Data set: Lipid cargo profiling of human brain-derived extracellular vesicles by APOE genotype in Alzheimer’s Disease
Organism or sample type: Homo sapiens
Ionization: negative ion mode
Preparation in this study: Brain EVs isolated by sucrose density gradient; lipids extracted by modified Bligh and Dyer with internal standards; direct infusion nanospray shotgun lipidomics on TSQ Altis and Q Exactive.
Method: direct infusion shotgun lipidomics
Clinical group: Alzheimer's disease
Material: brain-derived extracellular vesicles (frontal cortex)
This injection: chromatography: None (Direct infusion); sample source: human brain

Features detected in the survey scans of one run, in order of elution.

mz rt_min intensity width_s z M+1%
642.946 0.42 5.2e4 3 - -
858.624 0.43 6.6e4 24 - -
728.496 0.43 6.5e4 3 - -
943.804 0.44 6.2e4 9 - -
760.948 0.46 6.6e4 6 - -
889.564 0.46 5.7e4 5 - -
774.965 0.48 6.4e4 15 - -
845.537 0.48 6.0e4 3 - -
744.489 0.48 5.7e4 4 - -
835.647 0.49 6.5e4 5 - -
593.425 0.49 6.3e4 3 - -
836.620 0.49 5.7e4 7 - -
575.445 0.51 5.3e4 5 - -
973.839 0.51 5.6e4 6 - -
652.384 0.51 5.5e4 3 - -
950.570 0.56 6.6e4 7 - -
935.546 0.56 6.4e4 5 - -
950.533 0.56 6.4e4 17 - -
608.320 0.56 6.1e4 7 - -
835.568 0.56 6.0e4 3 - -
664.347 0.56 5.8e4 8 - -
626.324 0.57 5.8e4 3 - -
740.482 0.58 5.4e4 4 - -
601.461 0.58 6.3e4 10 - -
866.660 0.59 6.5e4 5 - -
644.960 0.61 6.2e4 8 - -
751.528 0.62 6.6e4 9 - -
871.535 0.64 6.1e4 5 - -
627.560 0.65 5.7e4 4 - -
892.645 0.66 6.6e4 23 - -
805.503 0.66 6.5e4 6 - -
782.498 0.67 6.5e4 4 - -
696.374 0.69 6.3e4 3 - -
644.503 0.69 5.4e4 5 - -
585.435 0.70 6.6e4 6 - -
869.537 0.70 6.6e4 4 - -
565.439 0.70 6.5e4 4 - -
728.496 0.70 6.1e4 7 - -
870.623 0.70 5.7e4 9 - -
596.444 0.71 6.4e4 8 - -
